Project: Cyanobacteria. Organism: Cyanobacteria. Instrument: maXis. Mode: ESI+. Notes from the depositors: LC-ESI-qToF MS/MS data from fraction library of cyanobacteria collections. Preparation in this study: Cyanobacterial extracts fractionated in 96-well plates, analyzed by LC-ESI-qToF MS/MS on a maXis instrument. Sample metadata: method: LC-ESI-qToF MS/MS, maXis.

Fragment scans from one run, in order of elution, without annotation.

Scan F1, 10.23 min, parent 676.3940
[104.013, 25]
[104.991, 22]
[115.085, 13]
[116.061, 12]
[128.016, 14]
[134.011, 14]
[177.971, 12]
[226.242, 19]
[226.952, 13]
[244.948, 15]
[286.308, 13]
[316.225, 13]
[325.851, 12]
[330.239, 27]
[331.233, 24]
[357.209, 12]
[372.246, 100]
[373.253, 21]
[392.275, 13]
[406.945, 16]
[408.227, 13]
[411.301, 15]
[414.266, 22]
[415.276, 13]
[551.373, 12]
[577.460, 20]
[658.458, 21]
[660.450, 14]

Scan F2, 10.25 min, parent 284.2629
[74.897, 56]
[86.913, 42]
[97.103, 43]
[110.093, 47]
[110.875, 54]
[200.984, 44]
[208.109, 46]
[215.899, 37]
[222.878, 37]
[240.962, 41]
[249.889, 38]
[266.071, 41]
[266.285, 100]
[282.278, 46]

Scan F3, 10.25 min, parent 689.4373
[171.038, 88]
[186.057, 87]
[226.949, 77]
[233.226, 77]
[281.269, 75]
[283.208, 73]
[284.812, 77]
[303.130, 83]
[309.270, 88]
[313.925, 96]
[319.266, 77]
[326.268, 83]
[396.295, 94]
[411.301, 79]
[452.511, 87]
[499.107, 79]
[560.586, 87]
[579.893, 98]
[612.778, 90]
[616.474, 75]
[620.384, 81]
[620.458, 79]
[621.550, 85]
[651.422, 100]
[655.905, 83]
[685.742, 90]
[686.422, 81]
[687.425, 98]

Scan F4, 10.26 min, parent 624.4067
[216.918, 37]
[226.952, 30]
[233.232, 36]
[288.925, 37]
[295.320, 28]
[302.174, 42]
[311.293, 100]
[340.365, 36]
[340.404, 28]
[363.204, 30]
[404.912, 38]
[410.865, 29]
[416.879, 33]
[474.251, 33]
[479.903, 43]
[557.424, 31]
[581.530, 26]
[590.423, 44]
[604.469, 59]
[606.445, 43]
[610.803, 34]
[620.468, 28]
[620.850, 34]
[621.649, 29]
[622.145, 37]
[622.279, 32]
[622.390, 29]
[622.500, 19]

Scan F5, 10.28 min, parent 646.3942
[128.067, 39]
[158.974, 38]
[239.940, 40]
[274.045, 39]
[288.915, 38]
[316.232, 37]
[317.204, 80]
[318.207, 42]
[319.380, 38]
[320.028, 40]
[359.219, 39]
[374.231, 100]
[392.232, 40]
[442.867, 39]
[443.860, 42]
[491.205, 46]
[510.565, 38]
[518.235, 39]
[519.219, 43]
[525.254, 38]
[528.224, 37]
[540.750, 51]
[611.428, 42]
[616.676, 42]
[627.080, 42]
[628.467, 45]
[642.430, 39]
[643.428, 39]

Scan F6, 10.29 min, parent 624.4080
[141.025, 50]
[197.081, 46]
[226.953, 53]
[278.246, 53]
[294.941, 61]
[307.274, 53]
[315.928, 47]
[362.924, 63]
[364.039, 50]
[373.123, 50]
[402.908, 52]
[418.877, 46]
[420.893, 67]
[502.894, 49]
[511.015, 50]
[532.859, 47]
[552.875, 52]
[553.451, 55]
[555.370, 50]
[586.584, 51]
[613.265, 78]
[618.739, 50]
[621.259, 50]
[621.407, 100]
[622.413, 76]
[622.497, 63]
[622.764, 63]
[622.846, 60]

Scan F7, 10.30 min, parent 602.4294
[102.057, 60]
[114.052, 34]
[116.070, 41]
[193.930, 35]
[211.167, 31]
[226.951, 50]
[263.133, 35]
[266.241, 35]
[273.261, 34]
[277.232, 59]
[294.242, 97]
[304.239, 34]
[305.243, 36]
[312.260, 56]
[356.276, 37]
[401.311, 32]
[415.409, 42]
[441.289, 40]
[489.153, 100]
[491.170, 33]
[561.963, 46]
[566.479, 64]
[582.547, 35]
[584.496, 61]
[585.484, 62]
[586.486, 43]
[599.259, 35]
[599.400, 33]

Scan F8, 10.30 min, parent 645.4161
[132.967, 27]
[257.226, 24]
[260.891, 41]
[262.879, 26]
[276.234, 31]
[287.151, 26]
[316.229, 34]
[317.206, 100]
[335.949, 27]
[358.237, 28]
[360.063, 28]
[367.233, 29]
[370.375, 26]
[374.234, 75]
[379.909, 26]
[388.841, 27]
[414.205, 28]
[502.242, 27]
[509.899, 29]
[533.372, 26]
[538.221, 27]
[541.843, 29]
[555.128, 28]
[611.458, 44]
[628.472, 40]
[637.782, 31]
[641.486, 39]
[643.899, 26]

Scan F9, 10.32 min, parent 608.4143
[135.018, 33]
[158.971, 33]
[226.053, 32]
[226.955, 45]
[242.930, 46]
[336.925, 53]
[337.943, 31]
[354.258, 54]
[371.049, 31]
[383.178, 32]
[404.921, 48]
[442.318, 39]
[462.383, 33]
[490.160, 34]
[491.158, 34]
[492.159, 35]
[512.500, 37]
[535.375, 40]
[569.379, 100]
[570.379, 35]
[592.461, 37]
[599.745, 33]
[605.205, 46]
[605.453, 56]
[606.198, 71]
[606.385, 38]
[606.892, 39]
[608.416, 60]

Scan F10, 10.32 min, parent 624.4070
[124.005, 49]
[135.055, 65]
[158.958, 60]
[255.235, 59]
[274.259, 74]
[278.262, 46]
[320.865, 62]
[337.241, 55]
[352.798, 62]
[354.884, 49]
[420.879, 51]
[484.224, 62]
[500.237, 59]
[502.264, 49]
[507.219, 51]
[509.234, 54]
[531.220, 57]
[538.253, 56]
[547.128, 48]
[548.204, 54]
[563.096, 62]
[592.373, 56]
[604.620, 48]
[607.475, 57]
[621.289, 56]
[621.404, 50]
[622.268, 100]
[622.429, 50]

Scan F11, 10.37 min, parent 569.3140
[107.009, 9]
[226.953, 100]
[229.925, 8]
[242.928, 9]
[243.179, 9]
[248.136, 18]
[294.054, 9]
[294.942, 35]
[296.954, 8]
[297.194, 9]
[355.282, 10]
[362.927, 86]
[363.927, 8]
[370.298, 9]
[399.228, 9]
[430.914, 48]
[431.922, 15]
[461.721, 10]
[466.833, 9]
[480.736, 8]
[501.397, 9]
[503.439, 8]
[532.373, 10]
[533.351, 9]
[551.537, 10]
[551.570, 8]
[566.408, 9]
[566.623, 9]

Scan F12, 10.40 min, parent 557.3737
[107.083, 100]
[200.945, 70]
[226.941, 64]
[227.952, 88]
[264.230, 93]
[266.867, 100]
[284.822, 84]
[285.293, 54]
[308.983, 100]
[314.289, 96]
[332.198, 75]
[352.818, 70]
[352.904, 84]
[410.358, 63]
[420.888, 73]
[469.228, 68]
[524.867, 66]
[538.525, 43]
[539.501, 75]
[554.383, 77]
[554.548, 68]
[554.861, 66]
[555.347, 68]
[555.401, 71]
[555.856, 64]
[557.368, 68]

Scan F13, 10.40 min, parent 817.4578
[158.962, 33]
[201.165, 43]
[226.950, 100]
[238.906, 39]
[345.883, 38]
[363.937, 35]
[430.915, 54]
[456.852, 32]
[457.254, 32]
[510.867, 34]
[526.334, 38]
[534.368, 41]
[535.281, 63]
[536.269, 57]
[537.275, 40]
[539.279, 32]
[591.101, 36]
[593.184, 34]
[595.474, 35]
[653.305, 58]
[681.845, 40]
[682.739, 33]
[754.462, 37]
[813.188, 37]
[813.564, 43]
[814.564, 73]
[815.028, 32]
[815.454, 33]

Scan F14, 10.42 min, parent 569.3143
[149.104, 33]
[158.959, 22]
[226.953, 100]
[227.961, 19]
[228.957, 21]
[235.130, 23]
[254.285, 21]
[257.185, 24]
[281.099, 17]
[282.317, 22]
[308.896, 24]
[344.012, 29]
[362.933, 65]
[363.926, 28]
[413.270, 19]
[428.888, 17]
[430.905, 37]
[431.922, 25]
[457.253, 16]
[465.209, 22]
[467.541, 18]
[485.808, 19]
[519.990, 26]
[527.374, 19]
[565.395, 18]
[566.375, 19]
[567.380, 19]

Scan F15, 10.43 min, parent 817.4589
[158.967, 28]
[164.923, 32]
[184.891, 26]
[226.952, 34]
[226.975, 30]
[262.228, 34]
[315.232, 26]
[330.257, 32]
[346.242, 39]
[372.235, 27]
[390.854, 26]
[418.791, 27]
[507.287, 27]
[525.321, 100]
[526.323, 43]
[527.310, 28]
[535.298, 30]
[535.597, 27]
[536.274, 31]
[538.305, 29]
[569.430, 33]
[654.494, 27]
[679.462, 28]
[745.864, 30]
[753.558, 27]
[769.754, 29]
[807.574, 30]
[814.550, 54]

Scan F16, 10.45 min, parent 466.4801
[87.948, 32]
[120.886, 100]
[158.966, 50]
[184.896, 28]
[203.137, 29]
[214.218, 28]
[221.140, 35]
[227.964, 32]
[239.789, 32]
[240.267, 31]
[241.271, 27]
[242.288, 89]
[249.185, 28]
[332.822, 32]
[340.146, 32]
[398.827, 31]
[406.206, 27]
[416.984, 32]
[452.168, 31]
[452.338, 37]
[464.269, 25]
[464.307, 27]
[464.445, 27]

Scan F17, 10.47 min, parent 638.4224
[158.966, 18]
[214.162, 13]
[226.950, 16]
[235.134, 12]
[317.206, 10]
[318.246, 11]
[352.907, 9]
[362.926, 27]
[363.929, 13]
[370.265, 10]
[397.385, 10]
[400.832, 10]
[430.913, 19]
[443.503, 11]
[461.207, 10]
[462.238, 11]
[511.730, 10]
[513.199, 9]
[513.244, 10]
[568.920, 10]
[569.378, 100]
[570.376, 27]
[577.506, 11]
[578.264, 10]
[599.389, 9]
[625.933, 9]
[634.709, 11]
[635.404, 16]

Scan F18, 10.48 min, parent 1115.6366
[147.997, 4]
[226.955, 6]
[283.975, 4]
[315.281, 4]
[346.134, 4]
[349.088, 4]
[362.302, 5]
[433.778, 4]
[457.256, 6]
[458.272, 4]
[459.247, 4]
[494.567, 4]
[507.143, 4]
[552.930, 4]
[557.484, 4]
[566.880, 5]
[569.379, 100]
[569.500, 4]
[570.386, 34]
[571.387, 13]
[585.350, 5]
[612.402, 4]
[776.593, 5]
[789.409, 4]
[814.736, 4]
[973.966, 4]
[1048.291, 4]
[1070.982, 4]

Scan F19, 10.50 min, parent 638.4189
[135.055, 4]
[158.967, 8]
[226.886, 4]
[226.953, 22]
[231.112, 5]
[294.936, 7]
[333.341, 5]
[341.197, 4]
[362.929, 25]
[385.785, 4]
[400.127, 5]
[430.917, 24]
[490.304, 4]
[498.899, 7]
[500.857, 4]
[510.951, 4]
[534.652, 4]
[569.224, 4]
[569.382, 100]
[570.381, 25]
[571.386, 8]
[586.747, 4]
[618.446, 4]
[628.752, 6]
[635.421, 4]
[635.507, 7]
[636.239, 5]
[636.483, 14]

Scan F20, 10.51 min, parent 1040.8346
[158.961, 10]
[226.953, 39]
[243.946, 8]
[260.136, 7]
[294.937, 8]
[362.928, 15]
[430.909, 20]
[432.920, 7]
[494.566, 100]
[495.565, 49]
[496.565, 9]
[498.902, 12]
[534.224, 7]
[535.633, 10]
[569.413, 9]
[631.383, 9]
[665.174, 8]
[702.863, 11]
[740.745, 9]
[762.815, 7]
[839.857, 8]
[907.828, 7]
[910.132, 7]
[929.249, 8]
[953.236, 7]
[956.705, 9]
[974.839, 8]
[1017.052, 7]

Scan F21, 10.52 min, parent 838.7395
[158.966, 12]
[216.927, 7]
[226.954, 100]
[227.033, 8]
[227.952, 7]
[261.789, 7]
[285.137, 6]
[294.941, 41]
[334.050, 8]
[362.926, 16]
[402.963, 8]
[404.799, 7]
[430.912, 11]
[439.914, 7]
[480.567, 7]
[498.904, 21]
[514.882, 6]
[534.232, 6]
[566.890, 39]
[570.422, 6]
[634.879, 21]
[702.860, 20]
[723.115, 7]
[770.853, 27]
[771.416, 7]
[793.766, 6]
[835.547, 14]
[836.566, 11]

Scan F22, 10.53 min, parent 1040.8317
[158.964, 24]
[216.933, 10]
[226.919, 11]
[226.953, 34]
[362.924, 15]
[379.032, 9]
[397.309, 10]
[428.957, 10]
[430.919, 11]
[467.538, 8]
[492.913, 9]
[493.422, 10]
[494.564, 100]
[494.678, 11]
[495.564, 21]
[495.697, 10]
[497.285, 9]
[564.608, 9]
[615.124, 9]
[643.378, 9]
[660.812, 9]
[777.747, 10]
[838.851, 12]
[900.962, 9]
[930.694, 9]
[938.666, 10]
[952.272, 11]
[978.288, 8]

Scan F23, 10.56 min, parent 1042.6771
[135.046, 10]
[158.963, 15]
[265.944, 10]
[362.927, 16]
[430.920, 34]
[438.184, 7]
[494.565, 100]
[495.566, 42]
[498.905, 12]
[502.505, 7]
[503.845, 8]
[514.887, 8]
[550.415, 7]
[570.389, 10]
[630.784, 8]
[634.877, 15]
[702.851, 8]
[702.895, 10]
[765.016, 7]
[770.854, 12]
[845.104, 13]
[922.267, 8]
[946.795, 9]
[951.461, 8]
[974.834, 11]
[995.289, 8]
[997.551, 8]
[1042.673, 8]

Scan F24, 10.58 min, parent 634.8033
[100.049, 25]
[114.056, 29]
[118.053, 22]
[123.120, 21]
[158.963, 51]
[160.968, 25]
[172.049, 23]
[197.192, 24]
[226.955, 77]
[292.239, 27]
[311.221, 38]
[312.235, 22]
[320.867, 28]
[362.926, 81]
[376.251, 24]
[386.826, 24]
[430.910, 100]
[499.909, 21]
[501.292, 21]
[533.354, 22]
[534.360, 24]
[569.374, 75]
[570.403, 31]
[571.373, 20]
[595.512, 22]
[604.836, 24]
[614.486, 35]
[632.499, 25]

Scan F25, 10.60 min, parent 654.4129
[142.945, 35]
[158.965, 59]
[164.947, 31]
[200.956, 27]
[226.952, 49]
[250.875, 26]
[299.236, 29]
[368.236, 26]
[385.652, 26]
[388.272, 36]
[422.891, 27]
[437.155, 33]
[447.894, 32]
[447.992, 27]
[507.488, 29]
[509.239, 36]
[517.514, 25]
[533.353, 58]
[534.370, 40]
[559.281, 28]
[583.806, 32]
[592.489, 28]
[638.013, 27]
[651.475, 29]
[652.322, 39]
[652.369, 34]
[652.447, 32]
[652.508, 100]

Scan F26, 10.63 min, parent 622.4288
[158.962, 33]
[164.919, 31]
[216.933, 39]
[226.955, 35]
[283.306, 38]
[284.815, 33]
[310.331, 30]
[311.230, 31]
[321.254, 41]
[340.371, 41]
[362.924, 49]
[379.197, 100]
[393.222, 50]
[397.838, 37]
[436.823, 34]
[445.296, 33]
[488.870, 30]
[555.039, 37]
[555.307, 40]
[596.489, 47]
[599.244, 40]
[604.499, 31]
[606.487, 32]
[611.300, 43]
[619.319, 36]
[619.409, 37]
[620.420, 40]
[622.420, 77]

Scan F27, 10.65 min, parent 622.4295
[217.834, 42]
[226.953, 76]
[240.928, 40]
[272.252, 50]
[296.258, 41]
[340.353, 85]
[352.907, 41]
[354.255, 44]
[379.193, 100]
[380.188, 43]
[383.015, 46]
[398.072, 37]
[434.380, 41]
[437.218, 41]
[463.292, 39]
[474.814, 40]
[522.626, 37]
[523.609, 45]
[583.984, 37]
[589.529, 40]
[590.951, 40]
[592.379, 53]
[592.858, 42]
[612.738, 41]
[613.467, 45]
[619.446, 46]
[620.398, 77]
[620.895, 46]

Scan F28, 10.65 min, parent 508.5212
[100.079, 45]
[216.924, 52]
[225.196, 49]
[226.955, 57]
[256.299, 83]
[270.318, 50]
[271.317, 43]
[304.983, 45]
[306.897, 43]
[308.899, 44]
[314.214, 52]
[336.814, 54]
[349.200, 57]
[372.158, 43]
[386.865, 46]
[395.233, 45]
[436.294, 42]
[440.270, 49]
[441.235, 51]
[441.303, 100]
[442.300, 46]
[449.793, 42]
[451.373, 52]
[465.509, 43]
[483.944, 52]
[505.312, 51]
[505.345, 83]
[506.552, 63]

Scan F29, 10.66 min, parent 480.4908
[102.094, 23]
[210.118, 27]
[226.958, 24]
[227.249, 22]
[228.238, 34]
[254.291, 23]
[256.259, 48]
[256.305, 38]
[257.270, 37]
[258.284, 48]
[313.322, 24]
[314.352, 31]
[347.298, 25]
[398.362, 28]
[414.306, 22]
[415.226, 25]
[423.833, 22]
[433.148, 22]
[441.298, 100]
[442.301, 38]
[448.540, 28]
[464.501, 22]
[474.914, 25]
[476.742, 22]
[478.513, 22]
[478.552, 25]
[478.733, 33]

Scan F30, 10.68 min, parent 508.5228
[158.967, 51]
[226.949, 77]
[240.267, 50]
[242.927, 37]
[256.296, 34]
[257.264, 33]
[260.004, 39]
[274.803, 37]
[301.177, 36]
[302.987, 42]
[303.899, 48]
[306.889, 38]
[308.896, 41]
[347.780, 34]
[374.883, 33]
[414.772, 42]
[441.289, 61]
[442.300, 100]
[447.360, 33]
[449.417, 38]
[458.015, 52]
[464.539, 35]
[469.054, 44]
[471.376, 33]
[506.350, 40]
[506.560, 31]
